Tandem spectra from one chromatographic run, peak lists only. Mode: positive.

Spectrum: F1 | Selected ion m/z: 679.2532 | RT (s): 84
peak_mz,I
367.1439,4
366.1408,20
365.1377,100
338.1105,8
337.1064,50
$$$$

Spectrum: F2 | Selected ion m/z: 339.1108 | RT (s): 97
peak_mz,I
339.1085,5
337.1063,100
303.1490,5
283.0295,5
199.0698,7
176.1070,6
171.0774,10
163.0754,26
156.0782,56
121.0823,6
120.0810,57
110.0725,30
105.0335,30
103.0584,6
$$$$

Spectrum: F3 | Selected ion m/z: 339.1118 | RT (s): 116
peak_mz,I
339.1081,6
337.1063,100
235.0476,5
217.0351,6
163.0773,17
105.0337,34
$$$$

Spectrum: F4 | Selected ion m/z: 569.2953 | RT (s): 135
peak_mz,I
533.2761,4
389.2313,9
371.2199,11
353.2098,8
324.2014,19
323.1986,100
277.1918,6
251.1276,6
245.1886,6
230.1388,4
212.1290,4
210.1137,7
196.1344,7
164.1078,9
$$$$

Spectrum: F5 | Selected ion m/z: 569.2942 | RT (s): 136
peak_mz,I
551.2832,4
389.2303,7
371.2205,12
353.2115,9
324.2031,18
323.1991,100
277.1922,7
252.1304,4
251.1268,4
245.1876,10
230.1393,5
210.1128,5
196.1344,11
164.1080,12
$$$$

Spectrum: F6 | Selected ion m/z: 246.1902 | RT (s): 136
peak_mz,I
151.0392,8
132.1038,11
99.0459,5
95.0508,16
87.1026,7
86.0981,100
$$$$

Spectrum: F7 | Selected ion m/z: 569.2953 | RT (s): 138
peak_mz,I
551.2866,3
533.2752,5
389.2314,9
372.2211,3
371.2205,14
353.2084,12
324.2016,22
323.1985,100
277.1931,6
245.1879,8
230.1399,5
210.1137,5
196.1345,12
164.1078,10
$$$$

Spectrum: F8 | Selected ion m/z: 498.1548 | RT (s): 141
peak_mz,I
403.0933,2
317.0863,3
263.0909,5
209.0799,3
203.0260,2
186.0858,9
185.0819,100
170.0592,8
154.0634,7
153.0561,17
133.0512,3
125.0626,3
$$$$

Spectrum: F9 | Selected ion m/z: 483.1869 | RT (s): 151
peak_mz,I
483.1880,100
481.1724,40
481.1203,4
317.0896,4
267.1224,3
252.1298,4
251.1292,6
209.0802,2
196.0675,2
194.0596,2
186.0870,6
185.0808,6
185.0472,2
110.0721,2
$$$$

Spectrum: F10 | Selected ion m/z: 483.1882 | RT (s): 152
peak_mz,I
483.1872,92
481.1716,100
407.0659,3
367.1024,4
349.1266,4
317.0842,9
251.1312,6
209.0823,3
154.0613,3
$$$$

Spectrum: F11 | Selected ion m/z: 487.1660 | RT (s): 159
peak_mz,I
484.1882,2
303.1953,9
303.0729,3
302.0789,16
301.0757,100
299.1443,3
261.0633,3
243.0814,5
210.0808,4
209.0807,38
151.0865,3
144.1030,12
$$$$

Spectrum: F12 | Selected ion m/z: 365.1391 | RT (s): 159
peak_mz,I
365.1411,39
363.1661,100
353.0613,6
347.1678,5
306.1677,6
305.1556,20
225.0427,6
217.0753,7
204.1245,12
158.1196,6
145.0188,5
128.0763,7
121.0653,5
$$$$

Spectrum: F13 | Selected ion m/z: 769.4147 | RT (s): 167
peak_mz,I
554.3314,35
553.3284,100
535.3161,20
524.3209,28
523.3179,85
434.2681,33
416.2597,21
404.2573,26
335.2002,60
317.1885,34
307.2039,50
305.1891,55
277.1934,42
219.1365,24
$$$$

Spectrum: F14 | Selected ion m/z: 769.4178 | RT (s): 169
peak_mz,I
554.3323,23
553.3302,91
535.3123,25
524.3226,24
523.3193,100
434.2729,41
404.2584,28
335.1989,79
317.1865,20
307.2041,65
305.1884,59
277.1931,51
219.1359,28
196.1353,20
$$$$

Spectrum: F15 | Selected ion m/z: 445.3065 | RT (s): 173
peak_mz,I
266.1485,10
265.1454,57
247.1345,13
227.1776,52
219.1359,23
201.1255,8
200.1849,13
199.1832,100
193.0885,14
187.1120,12
185.1668,11
175.0778,8
86.0986,43
72.0833,8
$$$$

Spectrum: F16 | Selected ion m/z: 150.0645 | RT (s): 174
peak_mz,I
106.0387,5
105.0359,100
95.0499,35
77.0402,20
$$$$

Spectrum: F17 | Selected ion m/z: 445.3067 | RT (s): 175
peak_mz,I
265.1463,18
228.1816,5
227.1782,43
219.1359,29
213.1632,4
201.1270,9
200.1844,12
199.1824,100
187.1145,4
185.1663,11
120.0659,6
87.1011,4
86.0981,60
72.0838,6
$$$$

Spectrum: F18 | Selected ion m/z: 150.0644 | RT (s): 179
peak_mz,I
150.0672,4
143.0011,11
128.9860,3
106.0398,9
105.0356,100
95.0514,21
91.0549,4
77.0416,10
56.9694,4
$$$$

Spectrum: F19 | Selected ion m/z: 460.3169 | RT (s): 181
peak_mz,I
458.1987,6
457.2163,7
440.1850,6
306.1019,9
305.0940,100
287.0829,39
267.0822,7
249.0691,51
247.0884,9
231.0574,42
213.0450,16
211.0903,6
121.0684,6
116.0740,7
$$$$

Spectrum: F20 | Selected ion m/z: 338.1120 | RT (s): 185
peak_mz,I
338.1140,100
320.2354,52
235.0892,25
211.1446,28
193.1329,33
181.0504,21
137.0643,23
124.0777,17
116.0747,17
$$$$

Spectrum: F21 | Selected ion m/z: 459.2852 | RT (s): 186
peak_mz,I
459.2874,4
457.2115,4
249.1195,6
233.0786,4
177.1138,30
175.0965,4
137.0600,4
134.0921,8
133.0877,100
131.0738,5
121.0664,4
117.0933,4
89.0614,83
87.0468,8
$$$$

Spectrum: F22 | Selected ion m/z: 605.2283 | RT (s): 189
peak_mz,I
605.2280,100
602.7198,2
521.6953,3
495.1591,6
365.1380,2
337.1088,3
320.1072,2
291.1230,3
251.1212,2
250.1172,6
249.1145,20
219.1044,2
213.1266,2
167.0718,4
$$$$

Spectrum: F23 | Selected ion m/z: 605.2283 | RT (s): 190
peak_mz,I
605.2285,100
445.1895,7
365.1423,11
338.1071,3
337.1084,11
293.1357,3
292.1265,4
291.1240,48
265.1092,4
251.1209,4
250.1183,4
249.1146,12
213.1259,5
167.0716,3
$$$$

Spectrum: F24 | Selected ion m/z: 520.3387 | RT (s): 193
peak_mz,I
520.3382,3
504.3166,4
503.3145,17
221.1417,7
219.1033,7
181.0518,3
178.1182,4
177.1139,42
175.0987,5
134.0903,10
133.0877,100
131.0727,3
89.0616,81
87.0456,5
$$$$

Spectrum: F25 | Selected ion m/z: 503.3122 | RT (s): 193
peak_mz,I
503.3065,6
323.1538,4
291.1228,6
283.1623,4
265.1064,6
233.0816,6
181.0515,7
177.1137,38
134.0915,10
133.0878,100
95.0511,4
90.0660,4
89.0618,96
87.0450,11
$$$$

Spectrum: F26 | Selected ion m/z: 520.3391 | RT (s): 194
peak_mz,I
503.3130,17
416.1916,11
279.1543,9
265.1117,8
221.1413,11
220.1073,9
219.1037,96
201.0928,9
189.0930,13
177.1143,42
151.0391,9
133.0876,100
89.0618,97
87.0472,10
$$$$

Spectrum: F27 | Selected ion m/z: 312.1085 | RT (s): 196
peak_mz,I
245.0371,4
240.0858,13
227.0263,4
216.0555,4
190.0419,5
168.0740,4
167.0721,41
151.0396,9
150.0648,5
149.0614,100
125.0627,4
116.9876,5
105.0350,31
98.9762,13
$$$$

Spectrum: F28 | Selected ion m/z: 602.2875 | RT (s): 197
peak_mz,I
405.1937,17
387.1829,16
355.1580,13
337.1083,7
291.1219,9
249.1131,7
233.1208,10
213.1250,10
193.0874,18
181.0886,7
179.0735,7
168.0755,11
167.0721,100
163.0782,13
$$$$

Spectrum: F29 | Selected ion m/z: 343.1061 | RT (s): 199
peak_mz,I
341.1994,9
267.1603,5
245.0728,4
225.1118,4
182.0560,8
181.0520,100
171.0684,4
163.0774,41
153.0564,5
140.0473,10
135.0824,3
123.0446,4
121.0667,4
105.0353,30
$$$$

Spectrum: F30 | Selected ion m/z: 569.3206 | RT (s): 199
peak_mz,I
569.3214,100
323.2013,3
307.1548,4
279.1241,2
261.1147,2
249.1144,4
245.0973,4
227.0866,1
217.1023,2
214.1292,2
213.1260,20
146.0652,1
123.0462,1
116.0718,2
$$$$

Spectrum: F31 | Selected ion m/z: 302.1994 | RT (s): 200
peak_mz,I
256.1942,11
210.1859,3
189.0974,3
188.0935,31
181.0514,4
160.0986,18
143.0899,6
142.0878,100
132.0302,18
121.0670,3
112.1140,13
99.0821,4
96.0824,17
69.0735,6
$$$$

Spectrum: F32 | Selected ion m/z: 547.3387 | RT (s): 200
peak_mz,I
494.2633,31
476.2514,52
458.2418,80
402.2696,29
351.2356,49
337.1089,100
333.2247,83
319.1093,40
315.2135,29
307.1564,31
285.1333,45
267.1598,63
133.0878,49
126.0239,49
$$$$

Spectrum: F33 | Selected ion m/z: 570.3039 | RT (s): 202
peak_mz,I
371.2237,5
324.2043,3
323.2002,24
245.0982,19
227.0884,4
217.1025,9
214.1290,14
213.1258,100
196.1354,5
181.0508,4
164.1071,3
146.0650,6
116.0722,7
70.0674,5
$$$$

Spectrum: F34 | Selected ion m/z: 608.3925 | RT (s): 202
peak_mz,I
608.3908,15
592.3685,8
591.3668,30
365.1421,6
337.1086,9
293.1391,10
267.1595,24
223.1837,8
221.1409,12
195.1870,7
177.1142,37
134.0912,9
133.0875,100
89.0618,53
$$$$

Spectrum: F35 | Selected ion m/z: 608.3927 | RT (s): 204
peak_mz,I
608.3893,14
591.3674,19
419.1431,8
365.1446,9
337.1109,11
291.1231,11
267.1597,64
251.1780,15
223.1836,15
221.1430,7
195.1880,10
177.1139,36
133.0879,100
89.0619,66
$$$$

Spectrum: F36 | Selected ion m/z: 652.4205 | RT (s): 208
peak_mz,I
652.4207,9
636.3962,5
635.3940,17
338.1125,23
337.1086,100
307.1541,6
221.1416,8
177.1143,35
175.0975,4
134.0898,4
133.0878,69
131.0720,5
89.0620,32
87.0457,4
$$$$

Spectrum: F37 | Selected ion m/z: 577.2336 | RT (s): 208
peak_mz,I
577.2327,100
365.1378,4
338.1139,2
337.1076,9
323.1476,2
321.1343,2
308.1581,2
307.1561,11
291.1252,6
267.1601,2
265.1450,3
261.1117,3
181.0524,2
167.0720,5
$$$$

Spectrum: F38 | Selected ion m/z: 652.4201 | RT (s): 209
peak_mz,I
652.4180,2
635.3977,4
367.2136,3
353.1985,3
351.1823,5
339.1152,4
338.1120,18
337.1649,4
337.1090,100
307.1555,9
213.1259,3
177.1137,7
133.0878,17
89.0617,11
$$$$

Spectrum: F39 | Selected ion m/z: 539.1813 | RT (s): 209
peak_mz,I
539.1818,100
537.2973,6
479.1621,7
477.1808,17
330.0930,6
329.0881,31
307.1521,6
267.0893,6
263.0831,6
233.0834,9
213.1236,17
185.0432,6
181.0503,9
167.0739,7
$$$$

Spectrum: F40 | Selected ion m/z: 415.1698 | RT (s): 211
peak_mz,I
415.1684,8
281.0948,7
264.0873,9
263.0834,100
246.0755,10
245.0728,94
228.0634,4
227.0621,27
209.0513,5
205.0870,2
189.0463,4
173.0623,3
171.0345,2
$$$$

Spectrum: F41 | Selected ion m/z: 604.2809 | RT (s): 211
peak_mz,I
433.1801,5
417.1750,4
416.1733,21
415.1698,100
281.0932,4
264.0873,6
263.0834,58
246.0760,2
245.0725,25
227.0621,6
$$$$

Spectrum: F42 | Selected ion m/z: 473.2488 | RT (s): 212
peak_mz,I
358.1847,6
330.1885,6
246.1008,11
245.0985,100
229.1577,6
218.1072,7
217.1037,75
199.0915,5
189.1093,6
174.0602,16
146.0654,68
116.0730,15
104.0546,16
86.0993,6
$$$$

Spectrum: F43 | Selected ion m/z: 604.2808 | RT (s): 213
peak_mz,I
433.1803,5
417.1730,4
416.1731,21
415.1696,100
281.0938,5
264.0876,6
263.0835,67
246.0747,2
245.0729,27
227.0619,7
$$$$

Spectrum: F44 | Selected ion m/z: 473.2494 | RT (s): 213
peak_mz,I
358.1832,6
330.1881,9
263.0856,8
246.1020,9
245.0984,100
229.1594,6
218.1057,10
217.1035,78
174.0607,16
147.0685,6
146.0654,84
116.0722,20
104.0554,21
86.0979,9
$$$$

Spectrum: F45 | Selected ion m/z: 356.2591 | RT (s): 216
peak_mz,I
354.2007,5
243.1727,9
239.1776,6
212.1861,6
211.1831,38
184.1902,6
183.1883,67
155.1202,22
130.0881,3
127.1248,7
100.1143,8
99.1014,5
98.0983,100
86.0985,15
$$$$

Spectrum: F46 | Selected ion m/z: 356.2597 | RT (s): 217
peak_mz,I
243.1736,7
239.1788,4
211.1836,30
184.1918,5
183.1885,51
163.0801,3
155.1205,19
130.0870,4
127.1246,5
105.0362,3
100.1136,7
99.1019,6
98.0987,100
86.0989,16
$$$$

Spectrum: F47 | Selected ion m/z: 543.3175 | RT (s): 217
peak_mz,I
543.3189,45
464.3611,4
463.3598,10
447.3548,6
446.3526,36
445.3486,100
382.3165,6
337.1082,5
181.0522,4
147.1162,3
131.0909,3
130.0881,36
126.0235,3
84.0830,5
$$$$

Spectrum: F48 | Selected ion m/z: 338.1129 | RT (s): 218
peak_mz,I
338.1146,100
336.2220,45
321.2219,98
319.2085,38
303.2122,39
267.1602,32
249.1530,34
205.1343,33
181.0490,51
170.0596,93
169.0541,33
161.0662,31
137.0591,35
105.0354,33
$$$$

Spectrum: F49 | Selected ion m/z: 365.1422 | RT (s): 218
peak_mz,I
365.1440,24
363.1962,100
349.2054,5
347.1910,7
346.1889,8
345.1856,42
289.1568,5
247.1124,6
233.0950,12
219.0766,6
194.0832,5
167.0722,6
121.0668,8
105.0711,5
$$$$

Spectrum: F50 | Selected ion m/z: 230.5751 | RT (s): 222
peak_mz,I
216.0298,8
215.0256,86
198.0172,5
197.0154,67
181.0408,4
179.0045,32
163.0302,6
160.9931,15
150.0653,7
149.0620,47
106.0391,9
105.0360,100
95.0514,12
77.0415,8
$$$$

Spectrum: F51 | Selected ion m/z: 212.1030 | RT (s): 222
peak_mz,I
150.0655,6
149.0621,52
106.0393,10
105.0358,100
95.0512,10
77.0413,6
$$$$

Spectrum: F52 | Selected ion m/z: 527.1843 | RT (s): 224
peak_mz,I
352.1744,2
343.1082,2
325.0963,5
199.0631,5
186.0867,3
185.0836,23
182.0558,11
181.0525,100
155.0721,4
154.0636,3
153.0573,9
140.0494,3
$$$$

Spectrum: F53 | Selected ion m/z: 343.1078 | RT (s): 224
peak_mz,I
283.0320,3
199.0637,4
182.0564,5
181.0524,100
171.0693,5
163.0776,41
155.0745,5
153.0565,8
149.0607,4
140.0492,13
121.0668,4
105.0357,40
95.0516,3
93.0722,4
$$$$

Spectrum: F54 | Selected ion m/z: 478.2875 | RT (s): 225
peak_mz,I
349.2202,18
322.2181,53
298.1574,19
297.1523,76
294.2238,33
280.1467,23
279.1425,100
261.1317,23
251.1093,22
237.0952,35
223.0794,38
211.0766,24
199.0801,23
121.0661,18
$$$$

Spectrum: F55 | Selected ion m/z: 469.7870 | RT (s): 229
peak_mz,I
468.2685,24
467.2685,56
467.2312,37
447.2430,18
344.1786,23
277.1007,20
251.0893,17
196.0884,13
177.1145,36
144.0805,16
133.0884,100
131.0758,10
124.0850,15
89.0620,60
$$$$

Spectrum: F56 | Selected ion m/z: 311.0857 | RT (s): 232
peak_mz,I
311.0859,18
245.1069,11
230.0837,5
218.0261,8
173.0611,8
157.0820,7
156.0795,100
156.0139,41
155.0708,7
154.0637,10
141.0557,3
127.0526,4
108.0465,38
92.0518,22
$$$$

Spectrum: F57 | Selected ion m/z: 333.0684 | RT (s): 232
peak_mz,I
333.0706,5
277.0995,2
255.1169,3
241.1015,4
181.0524,3
150.0652,7
149.0619,100
121.0661,2
105.0360,25
$$$$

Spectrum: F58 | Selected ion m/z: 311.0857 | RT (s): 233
peak_mz,I
311.0859,16
245.1065,10
230.0824,4
218.0264,7
173.0612,8
157.0819,6
156.0792,100
156.0139,37
155.0713,8
154.0634,11
141.0555,4
110.0620,4
108.0464,39
92.0516,21
$$$$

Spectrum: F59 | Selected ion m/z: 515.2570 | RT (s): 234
peak_mz,I
513.2837,100
209.1555,12
191.1457,87
177.1154,16
149.1358,19
145.0519,11
144.0788,11
137.0977,54
135.0836,10
133.1019,50
127.0411,18
107.0882,16
103.0414,10
89.0623,23
$$$$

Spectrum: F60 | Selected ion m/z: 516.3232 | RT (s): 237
peak_mz,I
305.1404,33
211.1720,91
193.1616,100
177.1149,23
175.1508,51
151.1501,26
137.0979,26
135.1192,68
133.0882,83
127.0415,30
124.0815,23
109.1036,54
102.0705,17
89.0619,60
$$$$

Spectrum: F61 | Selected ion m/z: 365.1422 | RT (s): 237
peak_mz,I
365.1414,100
363.2202,68
363.1830,68
349.2025,79
335.1931,21
307.1527,27
277.0949,23
251.0823,27
249.1165,21
215.0280,23
163.0788,23
149.0632,34
121.0669,36
105.0337,22
$$$$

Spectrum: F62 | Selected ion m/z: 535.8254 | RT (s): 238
peak_mz,I
533.3002,20
520.3350,57
502.3301,15
311.1075,19
221.1399,16
178.1180,16
177.1156,34
166.0925,16
155.1039,15
144.0804,24
133.0880,100
124.0831,17
89.0619,71
80.0569,15
$$$$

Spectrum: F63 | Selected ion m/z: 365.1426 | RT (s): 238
peak_mz,I
365.1442,100
363.2195,61
363.1832,35
349.2007,19
347.1856,17
317.0992,16
277.1049,12
249.1139,22
167.0720,14
149.0635,13
125.0616,12
123.0828,13
121.0672,21
109.0688,11
$$$$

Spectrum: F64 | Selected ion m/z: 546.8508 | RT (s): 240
peak_mz,I
545.2940,9
545.2496,6
365.1416,6
339.1131,5
338.1140,20
337.1100,100
310.1635,18
282.1711,5
233.0815,16
213.1271,5
177.1164,12
133.0880,31
102.0699,6
89.0620,33
$$$$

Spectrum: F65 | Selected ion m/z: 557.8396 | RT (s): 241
peak_mz,I
329.1194,45
301.1252,38
277.1009,43
273.1286,25
259.0896,25
230.0856,26
221.1413,24
177.1141,41
166.0919,24
151.0419,22
133.0876,95
120.0834,39
102.0695,23
89.0619,100
$$$$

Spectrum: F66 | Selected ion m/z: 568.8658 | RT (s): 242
peak_mz,I
567.3191,30
567.2499,9
566.3029,9
361.1682,8
310.1606,19
221.1415,11
213.1267,9
177.1142,33
155.1048,8
144.0790,13
133.0882,100
102.0706,17
89.0625,67
87.0450,8
$$$$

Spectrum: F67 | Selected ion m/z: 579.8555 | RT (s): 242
peak_mz,I
578.3295,17
577.3497,15
577.3047,18
337.1102,31
267.1597,27
221.1416,16
177.1145,41
166.0925,27
146.0923,16
144.0800,25
133.0887,100
124.0835,18
102.0705,14
89.0612,100
$$$$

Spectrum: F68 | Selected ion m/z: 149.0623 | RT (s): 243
peak_mz,I
149.0618,17
106.0393,8
105.0380,100
95.0516,41
77.0419,19
$$$$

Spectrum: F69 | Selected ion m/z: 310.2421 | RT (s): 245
peak_mz,I
310.2424,86
293.2343,19
292.2326,100
274.2180,5
264.2370,8
264.1980,6
138.1303,30
131.0857,4
125.0622,6
109.1032,5
105.0728,5
105.0364,6
95.0870,5
93.0712,5
$$$$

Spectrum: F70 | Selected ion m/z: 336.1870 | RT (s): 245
peak_mz,I
336.1886,11
290.1807,11
276.2029,9
177.0759,13
176.0729,84
150.0648,10
149.0618,16
146.1003,14
131.0709,8
130.0680,100
121.0677,8
107.0523,9
105.0355,6
103.0558,8
$$$$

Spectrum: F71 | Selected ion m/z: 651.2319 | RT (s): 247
peak_mz,I
649.3744,6
648.8785,15
648.3743,19
339.1151,3
338.1136,21
337.1101,100
335.1861,4
$$$$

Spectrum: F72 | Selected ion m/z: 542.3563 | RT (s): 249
peak_mz,I
542.3570,100
540.3329,11
539.3298,27
521.3204,7
503.3043,9
488.3222,6
478.2950,6
477.2904,10
422.2997,4
369.2507,10
351.2403,6
337.1147,7
122.0710,7
121.0669,41
$$$$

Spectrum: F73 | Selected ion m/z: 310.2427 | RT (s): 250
peak_mz,I
310.2436,56
294.2408,4
293.2355,24
292.2319,100
274.2238,5
264.2356,13
194.1575,4
192.1412,14
149.0994,4
123.0810,4
121.1030,4
107.0881,5
105.0352,3
95.0885,4
$$$$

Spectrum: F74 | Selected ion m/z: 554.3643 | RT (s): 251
peak_mz,I
554.3657,25
552.3231,6
551.3196,7
437.2827,11
409.2870,8
325.2007,8
324.1970,37
297.2045,19
296.2024,100
252.2112,8
200.1677,9
193.1708,7
167.1199,16
130.0888,14
$$$$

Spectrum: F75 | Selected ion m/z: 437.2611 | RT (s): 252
peak_mz,I
437.2561,100
435.2440,94
435.1717,7
419.2696,8
417.2744,7
367.2337,8
209.1332,7
171.1203,8
159.1153,10
157.1046,8
147.1202,8
141.0929,11
133.1044,10
121.0681,8
$$$$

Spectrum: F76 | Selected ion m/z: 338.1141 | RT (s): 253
peak_mz,I
338.1111,87
336.2590,92
336.1914,78
247.0896,45
225.0721,33
221.1066,36
176.0729,100
149.0994,28
148.0802,30
131.0914,28
130.0693,48
121.0690,31
119.0842,30
105.0356,45
$$$$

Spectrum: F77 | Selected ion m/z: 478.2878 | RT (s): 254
peak_mz,I
350.2277,10
349.2220,36
332.2162,24
331.2110,88
241.1624,18
231.1777,15
223.1517,37
211.1496,11
209.1356,29
197.1359,9
158.0831,17
137.0616,25
135.0829,100
121.0667,11
$$$$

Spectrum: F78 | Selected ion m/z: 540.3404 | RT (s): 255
peak_mz,I
540.3415,100
538.3545,3
538.2934,4
537.3619,5
537.3297,5
523.3321,2
522.3332,4
520.2803,5
504.3170,2
502.2699,2
491.3658,3
337.1129,2
148.0061,11
121.0671,6
$$$$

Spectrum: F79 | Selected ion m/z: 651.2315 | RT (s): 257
peak_mz,I
339.1166,4
338.1137,21
337.1105,100
335.1894,11
$$$$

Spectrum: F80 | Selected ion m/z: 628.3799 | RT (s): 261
peak_mz,I
625.3458,2
371.2626,3
369.2479,3
205.0938,10
204.0898,100
187.0825,2
186.0788,28
169.0707,2
168.0690,20
144.0677,9
139.0609,4
138.0571,43
127.0596,3
126.0570,45
$$$$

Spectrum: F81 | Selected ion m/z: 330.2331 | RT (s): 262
peak_mz,I
295.1968,3
277.0975,3
209.1204,12
191.1080,2
181.1252,2
163.1135,3
150.0658,6
149.0998,2
149.0624,100
127.1137,3
125.0628,8
121.1032,2
106.0398,2
105.0359,21
$$$$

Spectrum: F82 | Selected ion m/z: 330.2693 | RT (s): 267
peak_mz,I
209.1203,3
184.1370,9
166.1263,4
150.0675,7
149.0626,100
144.1413,19
125.0619,3
109.1035,3
106.0387,3
105.0360,25
$$$$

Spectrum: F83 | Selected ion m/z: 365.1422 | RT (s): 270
peak_mz,I
365.1411,100
363.2206,42
363.1852,55
307.1951,26
287.1178,20
215.0263,30
197.0148,19
167.0735,20
159.1196,22
153.0913,24
149.0296,20
135.0813,24
125.0995,19
107.0891,24
$$$$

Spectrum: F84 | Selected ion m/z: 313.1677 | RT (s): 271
peak_mz,I
313.1679,6
243.1173,6
212.2052,11
204.1064,2
155.1469,2
150.0658,8
149.0622,100
105.0354,41
$$$$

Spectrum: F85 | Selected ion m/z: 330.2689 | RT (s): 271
peak_mz,I
159.1601,4
158.1569,31
156.1793,4
150.0654,6
149.0624,100
109.1029,2
105.0353,25
$$$$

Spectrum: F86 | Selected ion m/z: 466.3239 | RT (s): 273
peak_mz,I
466.3242,22
464.2833,11
463.2747,14
463.2466,12
334.2296,17
281.1971,14
280.1956,46
251.1297,18
245.1412,14
189.1145,12
181.1043,11
180.1055,71
125.0993,14
121.0669,100
$$$$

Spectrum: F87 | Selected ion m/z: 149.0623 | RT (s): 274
peak_mz,I
149.0618,18
106.0402,4
105.0370,100
95.0511,31
77.0411,23
$$$$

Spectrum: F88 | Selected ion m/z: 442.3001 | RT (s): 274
peak_mz,I
442.2985,10
371.2648,6
353.2532,8
335.2416,3
297.2243,2
267.1251,3
253.1061,3
229.1613,2
212.0768,4
211.0970,3
197.0804,3
186.1511,2
185.1391,11
184.1362,100
$$$$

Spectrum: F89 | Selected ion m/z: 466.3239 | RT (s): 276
peak_mz,I
466.3227,21
463.2747,8
430.3011,7
412.2971,8
353.2216,7
352.2169,39
337.2616,10
280.1943,8
251.1293,7
181.1080,9
180.1048,81
159.1199,8
122.0712,10
121.0669,100
$$$$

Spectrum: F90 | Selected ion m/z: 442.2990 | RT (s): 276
peak_mz,I
442.2975,8
439.2354,5
389.2800,4
353.2567,4
333.2244,4
273.1945,4
267.1235,5
261.1128,4
211.0969,4
197.0830,4
185.1389,10
184.1363,100
135.1192,4
125.1005,4
$$$$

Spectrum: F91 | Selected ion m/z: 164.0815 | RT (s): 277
peak_mz,I
106.0424,7
105.0367,100
96.0530,3
95.0513,32
77.0407,17
$$$$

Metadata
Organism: Homo sapiens
Acquired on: maXis
Preparation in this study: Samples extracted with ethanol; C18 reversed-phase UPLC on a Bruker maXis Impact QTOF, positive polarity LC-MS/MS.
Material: feces
Clinical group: healthy late preterm infant
Method: C18 RP-UPLC maXis Impact positive mode
Keywords: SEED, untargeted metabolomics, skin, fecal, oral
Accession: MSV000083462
